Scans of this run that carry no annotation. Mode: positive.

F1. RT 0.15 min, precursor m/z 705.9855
602.0186 / 18.5
644.0093 / 100.0
645.0168 / 15.1
685.9797 / 7.8
705.9863 / 38.5

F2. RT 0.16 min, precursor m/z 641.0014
582.0132 / 23.1
602.0213 / 100.0
603.0106 / 28.2

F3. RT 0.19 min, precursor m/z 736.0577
115.0359 / 7.3
131.0011 / 14.7
149.0094 / 5.7
377.0121 / 7.3
602.0250 / 5.0
622.0276 / 27.6
623.0311 / 5.2
644.0110 / 100.0
645.0104 / 13.3

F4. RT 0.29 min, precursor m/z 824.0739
203.0531 / 100.0
204.0560 / 9.2
205.0659 / 4.0
644.0121 / 39.1
645.0122 / 10.3

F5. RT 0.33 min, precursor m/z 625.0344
477.9896 / 4.4
540.0057 / 11.4
558.0168 / 3.7
622.0285 / 100.0
623.0314 / 18.3

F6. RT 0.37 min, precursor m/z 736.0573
115.0382 / 9.9
131.0008 / 10.6
149.0131 / 4.9
377.0148 / 7.6
602.0198 / 6.6
622.0338 / 24.7
623.0190 / 6.0
644.0123 / 100.0
645.0121 / 15.5

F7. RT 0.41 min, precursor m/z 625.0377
477.9897 / 3.8
540.0066 / 11.1
558.0165 / 3.6
622.0291 / 100.0
623.0318 / 18.0

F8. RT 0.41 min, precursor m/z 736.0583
115.0365 / 11.9
131.0001 / 23.8
149.0120 / 14.8
622.0295 / 40.6
623.0197 / 8.6
644.0119 / 100.0
645.0110 / 15.6
646.0134 / 5.0

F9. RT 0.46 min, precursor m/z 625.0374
477.9897 / 4.2
540.0062 / 11.4
558.0165 / 3.4
622.0287 / 100.0
623.0322 / 18.1

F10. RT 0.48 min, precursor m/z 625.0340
477.9897 / 4.5
540.0066 / 11.4
558.0172 / 3.7
622.0290 / 100.0
623.0319 / 17.6

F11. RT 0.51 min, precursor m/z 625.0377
477.9892 / 4.4
540.0063 / 11.5
558.0169 / 3.8
622.0289 / 100.0
623.0319 / 17.9

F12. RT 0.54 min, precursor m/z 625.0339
477.9900 / 4.5
540.0063 / 11.8
558.0167 / 3.7
622.0288 / 100.0
623.0319 / 18.0

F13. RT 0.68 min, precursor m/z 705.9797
540.0016 / 6.1
602.0233 / 24.7
603.0292 / 7.2
644.0087 / 100.0
645.0112 / 10.6
685.9735 / 7.6
705.9836 / 37.0

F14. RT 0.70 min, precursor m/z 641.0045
158.9617 / 14.9
490.8959 / 19.3
602.0223 / 100.0

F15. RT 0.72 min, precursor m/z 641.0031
602.0233 / 100.0
603.0307 / 17.1

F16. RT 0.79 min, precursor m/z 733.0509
115.0364 / 11.9
131.0004 / 13.8
149.0123 / 11.3
377.0199 / 7.9
378.0071 / 5.3
622.0298 / 33.3
623.0274 / 5.3
644.0106 / 100.0
645.0129 / 16.7
659.9677 / 5.1

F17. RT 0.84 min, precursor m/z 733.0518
131.0004 / 14.3
377.0163 / 7.5
602.0317 / 4.1
622.0261 / 22.2
623.0374 / 6.7
644.0100 / 100.0
645.0079 / 15.4

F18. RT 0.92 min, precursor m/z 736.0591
115.0370 / 10.0
131.0006 / 15.3
149.0103 / 9.0
377.0132 / 9.1
602.0159 / 9.9
622.0350 / 33.5
623.0243 / 5.8
644.0089 / 100.0
645.0132 / 20.0

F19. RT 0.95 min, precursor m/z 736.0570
115.0369 / 8.8
131.0033 / 8.3
149.0142 / 6.2
622.0284 / 25.4
644.0114 / 100.0
645.0104 / 21.4

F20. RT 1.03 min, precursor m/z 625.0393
477.9892 / 3.8
540.0068 / 11.0
558.0159 / 3.4
622.0290 / 100.0
623.0317 / 17.3

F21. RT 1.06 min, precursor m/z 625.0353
477.9897 / 4.2
540.0065 / 11.4
558.0170 / 3.7
622.0287 / 100.0
623.0313 / 17.7

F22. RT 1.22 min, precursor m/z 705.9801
84.9615 / 4.8
226.9501 / 5.0
582.0140 / 8.6
602.0245 / 21.6
603.0161 / 5.6
622.0417 / 3.9
644.0107 / 100.0
645.0135 / 6.3
685.9767 / 5.8
705.9841 / 28.4

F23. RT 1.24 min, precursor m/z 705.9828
84.9593 / 7.8
86.9090 / 3.9
582.0245 / 5.4
602.0257 / 23.6
622.0372 / 5.1
644.0095 / 100.0
645.0100 / 14.6
685.9729 / 4.5
705.9781 / 27.1

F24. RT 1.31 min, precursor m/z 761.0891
140.0683 / 100.0
539.7337 / 5.3
540.0059 / 5.9
602.0173 / 7.0
622.0387 / 6.1
643.9989 / 8.2
675.9719 / 6.8
677.9574 / 15.0
678.9596 / 7.5
695.9814 / 22.1
721.9502 / 8.3
739.9648 / 5.5

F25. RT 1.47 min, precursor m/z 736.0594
115.0360 / 11.1
131.0017 / 18.4
377.0207 / 10.4
602.0268 / 4.7
622.0302 / 16.5
644.0112 / 100.0
645.0125 / 15.7
646.0137 / 4.2

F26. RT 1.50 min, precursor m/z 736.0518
115.0367 / 8.5
131.0027 / 10.4
149.0112 / 9.4
377.0161 / 5.4
602.0261 / 5.2
622.0258 / 22.2
623.0248 / 5.0
643.8969 / 3.2
644.0123 / 100.0
645.0182 / 15.4

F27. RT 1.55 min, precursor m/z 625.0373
477.9896 / 4.5
540.0064 / 12.4
558.0169 / 3.4
622.0290 / 100.0
623.0320 / 18.2

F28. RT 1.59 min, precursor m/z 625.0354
477.9896 / 4.4
540.0064 / 12.0
558.0162 / 4.0
622.0287 / 100.0
623.0319 / 18.0

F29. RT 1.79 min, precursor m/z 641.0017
602.0238 / 100.0
622.0355 / 32.6

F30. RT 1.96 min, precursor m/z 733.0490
115.0361 / 14.0
131.0025 / 22.9
149.0119 / 5.3
377.0276 / 6.5
602.0373 / 5.6
622.0314 / 25.2
644.0100 / 100.0
645.0096 / 5.5

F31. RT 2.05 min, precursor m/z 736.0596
115.0376 / 7.9
131.0002 / 19.6
377.0204 / 5.7
622.0283 / 36.3
644.0116 / 100.0
645.0069 / 18.0

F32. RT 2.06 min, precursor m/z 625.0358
477.9896 / 5.0
540.0067 / 12.4
558.0179 / 4.1
622.0286 / 100.0
623.0315 / 18.1

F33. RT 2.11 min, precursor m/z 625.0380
477.9904 / 4.1
540.0066 / 11.0
558.0166 / 3.3
622.0291 / 100.0
623.0320 / 18.3

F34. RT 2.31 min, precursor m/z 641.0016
308.4897 / 17.8
518.0068 / 18.9
602.0241 / 100.0
603.0342 / 17.5

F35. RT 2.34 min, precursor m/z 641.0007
540.0079 / 22.0
602.0193 / 100.0
622.0361 / 26.0

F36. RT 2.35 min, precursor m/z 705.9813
83.0226 / 4.4
602.0163 / 15.6
622.0261 / 6.2
644.0115 / 100.0
645.0172 / 14.9
705.9804 / 35.6

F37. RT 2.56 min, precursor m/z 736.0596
115.0378 / 12.4
131.0026 / 11.1
149.0125 / 6.4
377.0164 / 8.5
602.0388 / 6.9
622.0257 / 29.7
623.0318 / 6.4
641.4989 / 3.6
644.0092 / 100.0
645.0165 / 12.9
646.0111 / 4.9

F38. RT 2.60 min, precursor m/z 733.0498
115.0371 / 17.1
131.0014 / 24.7
149.0107 / 5.2
377.0221 / 15.0
622.0325 / 41.7
644.0111 / 100.0
645.0137 / 12.0

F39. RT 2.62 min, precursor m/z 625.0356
477.9904 / 4.2
540.0063 / 12.0
558.0168 / 3.8
622.0286 / 100.0
623.0312 / 17.7

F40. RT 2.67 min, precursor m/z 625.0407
477.9895 / 4.5
540.0067 / 12.8
558.0164 / 3.7
622.0291 / 100.0
623.0319 / 18.2

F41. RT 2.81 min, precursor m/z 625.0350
477.9898 / 3.8
540.0063 / 10.6
558.0165 / 3.4
622.0285 / 100.0
623.0317 / 17.4

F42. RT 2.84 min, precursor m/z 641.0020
602.0320 / 100.0
622.0319 / 42.2

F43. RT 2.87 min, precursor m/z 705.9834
602.0238 / 12.8
644.0105 / 100.0
645.0071 / 18.8
685.9680 / 8.3
705.9813 / 38.2

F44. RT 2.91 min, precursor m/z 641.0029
327.9940 / 16.9
521.9912 / 15.5
538.0170 / 16.1
582.0090 / 16.3
602.0198 / 100.0
603.0317 / 24.1

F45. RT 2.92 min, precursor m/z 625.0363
477.9894 / 4.5
540.0063 / 11.0
558.0167 / 3.6
622.0286 / 100.0
623.0314 / 17.6

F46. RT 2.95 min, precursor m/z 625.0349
477.9898 / 4.1
540.0058 / 11.7
558.0171 / 3.5
622.0285 / 100.0
623.0319 / 18.4

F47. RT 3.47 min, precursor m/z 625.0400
477.9899 / 4.2
540.0062 / 11.3
558.0173 / 3.6
622.0287 / 100.0
623.0314 / 17.7

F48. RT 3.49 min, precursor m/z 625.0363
477.9903 / 4.3
540.0065 / 11.4
558.0176 / 3.8
622.0290 / 100.0
623.0319 / 18.1

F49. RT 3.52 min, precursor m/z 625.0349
477.9899 / 4.8
540.0065 / 11.3
558.0172 / 3.5
622.0289 / 100.0
623.0322 / 17.5

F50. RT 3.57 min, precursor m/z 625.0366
477.9911 / 4.6
540.0063 / 11.3
558.0180 / 3.2
622.0289 / 100.0
623.0322 / 17.4

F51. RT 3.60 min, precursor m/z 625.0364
477.9899 / 4.6
540.0063 / 12.6
558.0172 / 3.8
622.0287 / 100.0
623.0320 / 18.2

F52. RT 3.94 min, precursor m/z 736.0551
115.0366 / 7.4
135.0020 / 5.4
377.0155 / 18.4
622.0302 / 33.9
623.0294 / 7.5
644.0070 / 100.0
645.0081 / 13.4

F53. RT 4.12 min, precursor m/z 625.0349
477.9890 / 4.2
540.0061 / 11.4
558.0161 / 3.9
622.0286 / 100.0
623.0317 / 17.8

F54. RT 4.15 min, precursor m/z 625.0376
477.9899 / 4.8
540.0063 / 11.7
558.0165 / 3.9
622.0283 / 100.0
623.0314 / 17.8

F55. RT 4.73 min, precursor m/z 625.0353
477.9899 / 4.2
540.0061 / 12.0
558.0162 / 3.7
622.0289 / 100.0
623.0316 / 18.2

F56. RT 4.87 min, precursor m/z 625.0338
477.9910 / 4.3
540.0069 / 11.5
558.0170 / 3.7
622.0286 / 100.0
623.0314 / 17.8

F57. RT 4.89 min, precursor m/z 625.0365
477.9893 / 4.0
540.0066 / 11.2
558.0164 / 3.3
622.0287 / 100.0
623.0317 / 18.5

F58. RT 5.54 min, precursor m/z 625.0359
477.9899 / 4.5
540.0071 / 11.3
558.0167 / 3.5
622.0290 / 100.0
623.0315 / 17.4

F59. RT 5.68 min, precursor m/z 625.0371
477.9905 / 4.2
540.0059 / 11.6
558.0166 / 3.7
622.0287 / 100.0
623.0312 / 18.2

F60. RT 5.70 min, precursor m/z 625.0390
477.9899 / 4.5
540.0057 / 11.8
558.0168 / 3.5
622.0286 / 100.0
623.0314 / 18.8

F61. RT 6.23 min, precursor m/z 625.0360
393.9710 / 3.1
477.9896 / 5.4
540.0063 / 12.8
558.0166 / 4.0
622.0283 / 100.0
623.0316 / 18.0

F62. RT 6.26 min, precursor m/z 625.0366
477.9901 / 3.8
540.0062 / 11.3
558.0169 / 3.8
622.0290 / 100.0
623.0321 / 17.8

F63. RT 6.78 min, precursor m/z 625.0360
477.9901 / 5.0
540.0067 / 12.8
558.0165 / 3.8
622.0289 / 100.0
623.0320 / 18.0

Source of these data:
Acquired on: maXis
Sample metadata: a blank or control run
Extract: ethanol
Material: food
Method: C18 RP-UPLC, Bruker maXis Impact QTOF
Study: ONR - Human Diet - QTOF
Tags: food
